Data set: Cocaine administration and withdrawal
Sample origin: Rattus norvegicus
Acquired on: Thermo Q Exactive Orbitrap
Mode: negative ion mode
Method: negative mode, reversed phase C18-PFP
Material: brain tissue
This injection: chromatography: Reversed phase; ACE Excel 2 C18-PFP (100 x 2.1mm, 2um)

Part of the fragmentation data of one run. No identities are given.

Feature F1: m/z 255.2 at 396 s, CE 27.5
strong (>30%): 236.8
medium (5-30%): 254.9 237.8 246.0 246.9 211.1 255.5
weak (<5%): 181.7 193.0 145.9

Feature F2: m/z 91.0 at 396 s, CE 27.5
strong (>30%): 90.9
medium (5-30%): 71.0 59.1
weak (<5%): 88.9

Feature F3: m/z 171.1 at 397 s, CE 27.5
strong (>30%): 171.0
medium (5-30%): 127.0 153.1 154.0
weak (<5%): 128.0 152.0 113.1 124.8 101.9 140.1 143.1 126.1 110.9 141.0 155.0 106.0 98.0 107.0 108.9

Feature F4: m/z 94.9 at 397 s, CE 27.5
strong (>30%): 94.9

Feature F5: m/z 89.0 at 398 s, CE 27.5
strong (>30%): 88.9
weak (<5%): 70.9

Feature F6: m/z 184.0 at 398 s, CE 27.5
strong (>30%): 139.1 165.1
medium (5-30%): 89.1 57.0 140.1 100.9 141.0 97.1 155.0 150.6 125.1 153.1 124.0 92.2 109.0
weak (<5%): 166.2 69.2 168.3 82.2 157.2 184.0 137.0

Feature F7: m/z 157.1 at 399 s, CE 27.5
strong (>30%): 157.0
medium (5-30%): 139.0
weak (<5%): 113.0 138.1 75.0 84.8 111.3 112.0 101.0 92.0 128.0 126.0 130.1 129.1

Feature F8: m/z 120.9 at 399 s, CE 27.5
strong (>30%): 120.9
weak (<5%): 77.0 93.1

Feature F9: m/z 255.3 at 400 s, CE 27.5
strong (>30%): 236.9
medium (5-30%): 255.2 236.2 211.0 246.2 237.8 247.0
weak (<5%): 225.1 223.9 193.1

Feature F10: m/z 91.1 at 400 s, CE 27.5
strong (>30%): 91.0
medium (5-30%): 71.0 59.0
weak (<5%): 89.0

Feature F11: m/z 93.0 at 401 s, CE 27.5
strong (>30%): 92.9

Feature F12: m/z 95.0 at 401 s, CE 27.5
strong (>30%): 94.9

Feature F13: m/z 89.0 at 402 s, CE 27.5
strong (>30%): 89.0

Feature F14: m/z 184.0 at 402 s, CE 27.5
strong (>30%): 138.9 165.0 88.9 139.9
medium (5-30%): 166.2 125.0 92.4 101.0 123.0 87.0 170.0 69.0 134.1 140.8 128.0
weak (<5%): 126.0 167.1 94.1

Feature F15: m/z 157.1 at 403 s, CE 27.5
strong (>30%): 157.1
weak (<5%): 139.0 112.9 95.0 138.3 101.0 114.0 98.9 111.9 130.1

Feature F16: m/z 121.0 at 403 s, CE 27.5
strong (>30%): 121.0
weak (<5%): 77.0

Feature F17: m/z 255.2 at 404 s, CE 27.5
strong (>30%): 237.0
medium (5-30%): 255.1 246.9 235.8 211.2 244.9 224.9 242.0 246.0
weak (<5%): 240.2 219.1 140.0

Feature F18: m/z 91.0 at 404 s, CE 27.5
strong (>30%): 91.0
medium (5-30%): 70.9
weak (<5%): 88.9 59.0

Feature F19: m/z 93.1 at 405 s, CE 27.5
strong (>30%): 93.0
weak (<5%): 61.0

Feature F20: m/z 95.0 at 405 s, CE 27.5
strong (>30%): 94.9

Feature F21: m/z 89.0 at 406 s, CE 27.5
strong (>30%): 89.0
medium (5-30%): 87.9

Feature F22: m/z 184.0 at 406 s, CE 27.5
strong (>30%): 139.1 89.1 165.0
medium (5-30%): 141.0 140.1 155.0 120.9 169.1 168.0 69.0 153.9 166.1 184.4
weak (<5%): 152.9 112.1 126.0 141.7 167.1 100.9 111.2 132.2 122.9

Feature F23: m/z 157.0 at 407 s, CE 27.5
strong (>30%): 157.0
medium (5-30%): 113.0
weak (<5%): 139.0 129.0 111.1 114.7 84.9 117.2 102.0 138.0 90.9 101.0

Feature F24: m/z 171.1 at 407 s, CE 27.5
strong (>30%): 171.1
medium (5-30%): 127.1 153.2 154.1 126.3
weak (<5%): 125.0 128.1 111.2 152.2 140.1 106.2 99.1 143.2 141.9 137.9 87.1 97.1 154.9 109.0 140.9 81.1

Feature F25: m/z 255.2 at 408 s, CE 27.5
strong (>30%): 236.9 255.1
medium (5-30%): 245.1 246.8 235.8 210.9 237.9 239.9
weak (<5%): 192.9 235.1 182.9 234.2 195.2 209.3 226.7 198.9

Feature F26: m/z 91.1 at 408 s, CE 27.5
strong (>30%): 90.9
medium (5-30%): 70.9 59.0 89.0

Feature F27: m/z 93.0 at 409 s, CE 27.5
strong (>30%): 93.0

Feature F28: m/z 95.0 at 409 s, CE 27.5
strong (>30%): 95.0
medium (5-30%): 94.0

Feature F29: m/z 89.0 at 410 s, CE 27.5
strong (>30%): 89.0
medium (5-30%): 88.0

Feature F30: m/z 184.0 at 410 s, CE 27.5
strong (>30%): 139.0 164.9 88.9
medium (5-30%): 68.8 166.2 155.1 140.0 167.1 133.1 101.2 92.0 125.0 112.1 168.2
weak (<5%): 141.1 82.7 153.2 115.1 151.9 110.3 123.1 57.0

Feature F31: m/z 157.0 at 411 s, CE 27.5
strong (>30%): 157.1
medium (5-30%): 113.0 138.9
weak (<5%): 101.0 111.8 138.0 129.2 134.1 128.1 83.1 99.0 117.1 114.1

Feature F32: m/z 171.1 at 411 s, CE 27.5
strong (>30%): 171.0
medium (5-30%): 153.1 127.1 152.2 126.1
weak (<5%): 125.0 78.9 74.7 154.2 143.1 111.1 73.0 140.9 98.0 128.1 144.9 157.1 108.9

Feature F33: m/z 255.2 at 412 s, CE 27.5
strong (>30%): 236.9
medium (5-30%): 255.1 236.2 245.8 211.2
weak (<5%): 246.7 233.5 193.9 238.1

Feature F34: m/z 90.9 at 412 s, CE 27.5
strong (>30%): 90.9
medium (5-30%): 71.0 59.0
weak (<5%): 88.9

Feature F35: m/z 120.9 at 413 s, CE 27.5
strong (>30%): 121.0
weak (<5%): 77.0

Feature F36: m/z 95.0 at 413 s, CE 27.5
strong (>30%): 94.9

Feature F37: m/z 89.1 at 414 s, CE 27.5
strong (>30%): 89.0
weak (<5%): 71.0

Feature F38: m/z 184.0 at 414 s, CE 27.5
strong (>30%): 139.0 165.1 89.1
medium (5-30%): 140.0 141.2 166.9 120.8 101.1 166.1 153.0 155.2 147.0
weak (<5%): 152.0 174.9 183.7 99.1 93.1 137.2 153.9 56.7 149.9 136.1

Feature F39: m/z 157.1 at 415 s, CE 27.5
strong (>30%): 157.1
medium (5-30%): 112.9 138.9
weak (<5%): 125.1 97.0 100.7 94.8 112.1 140.1 127.9 127.0 114.1 87.1 129.1

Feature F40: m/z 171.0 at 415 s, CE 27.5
strong (>30%): 171.1 127.2
medium (5-30%): 153.0 142.9 125.0
weak (<5%): 152.1 142.1 108.9 124.1 154.0 128.4 155.2 112.0 138.6 99.1

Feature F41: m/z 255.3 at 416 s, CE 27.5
strong (>30%): 236.9
medium (5-30%): 255.2 236.1 237.9 247.0 246.2 210.9
weak (<5%): 239.1 164.7 226.0 169.1

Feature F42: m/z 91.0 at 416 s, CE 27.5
strong (>30%): 90.9
medium (5-30%): 70.9 58.9 88.9

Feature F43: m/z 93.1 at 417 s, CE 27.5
strong (>30%): 92.9

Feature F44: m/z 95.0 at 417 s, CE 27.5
strong (>30%): 94.9
medium (5-30%): 93.9

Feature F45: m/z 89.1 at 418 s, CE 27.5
strong (>30%): 88.9
medium (5-30%): 88.0

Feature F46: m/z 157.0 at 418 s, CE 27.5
strong (>30%): 157.1
medium (5-30%): 113.0 139.1
weak (<5%): 140.1 95.0 99.0 129.0 115.0 101.3 69.0 111.1 121.0

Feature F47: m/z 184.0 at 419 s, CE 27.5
strong (>30%): 138.9 165.0 89.0 166.0
medium (5-30%): 121.0 141.1 140.0 57.0 125.2 155.0 101.0 167.0 85.1
weak (<5%): 114.9 125.9 97.0 175.7 123.2 68.8 91.8 109.2 128.8

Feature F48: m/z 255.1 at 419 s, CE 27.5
strong (>30%): 236.9 245.8
medium (5-30%): 235.9 246.7 255.4 211.0 237.9 234.1 227.2
weak (<5%): 244.7 160.9 232.5 193.2 241.8 128.9 194.7 223.1 213.0 192.1 135.1

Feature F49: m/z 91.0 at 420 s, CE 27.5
strong (>30%): 90.9
medium (5-30%): 70.9 59.0
weak (<5%): 89.1

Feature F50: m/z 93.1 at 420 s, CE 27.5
strong (>30%): 93.0
weak (<5%): 92.1

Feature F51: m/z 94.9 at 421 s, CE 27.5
strong (>30%): 94.8

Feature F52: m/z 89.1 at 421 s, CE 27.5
strong (>30%): 89.0
medium (5-30%): 88.1

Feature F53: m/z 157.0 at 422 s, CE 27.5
strong (>30%): 157.0
medium (5-30%): 138.9
weak (<5%): 113.0 138.0 101.0 127.1 110.8 113.9 129.1 112.0 59.0

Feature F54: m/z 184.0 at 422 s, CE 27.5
strong (>30%): 165.0 88.9 139.0
medium (5-30%): 141.0 153.1 166.2 140.0 167.1 123.1 69.0 155.0 119.9 121.2
weak (<5%): 113.1 147.0 108.8 87.1 126.1 161.1 151.1

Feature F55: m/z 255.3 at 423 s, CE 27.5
strong (>30%): 236.8 255.1
medium (5-30%): 246.9 211.0 237.4 246.0
weak (<5%): 212.9 193.9 217.6 232.8 234.0 191.8 238.2 212.3 154.9

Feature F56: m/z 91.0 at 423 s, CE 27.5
strong (>30%): 91.0
medium (5-30%): 70.9 59.0
weak (<5%): 89.0

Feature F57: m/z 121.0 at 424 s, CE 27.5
strong (>30%): 121.0
weak (<5%): 77.0 93.1

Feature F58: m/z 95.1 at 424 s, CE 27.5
strong (>30%): 94.9
medium (5-30%): 93.9

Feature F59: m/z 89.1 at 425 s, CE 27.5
strong (>30%): 88.9
medium (5-30%): 88.2

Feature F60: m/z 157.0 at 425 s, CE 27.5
strong (>30%): 157.0
medium (5-30%): 113.0
weak (<5%): 138.9 94.2 112.1 114.1 100.7 127.2 129.3 128.2 85.1 110.9 102.1

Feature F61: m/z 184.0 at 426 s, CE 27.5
strong (>30%): 89.1 139.0 165.0
medium (5-30%): 155.1 167.1 140.1 101.1 68.8 166.3 156.9 141.1 113.1 142.0 168.3 153.8 125.2 153.0 97.0 121.4 109.1
weak (<5%): 112.2

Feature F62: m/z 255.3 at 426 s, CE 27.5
strong (>30%): 236.9 255.2
medium (5-30%): 235.8 246.9 142.9 237.9 246.2 211.1 142.1 245.4
weak (<5%): 225.1 233.2 210.3 241.8

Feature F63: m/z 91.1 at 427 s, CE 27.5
strong (>30%): 90.9
medium (5-30%): 71.0 59.0
weak (<5%): 89.0
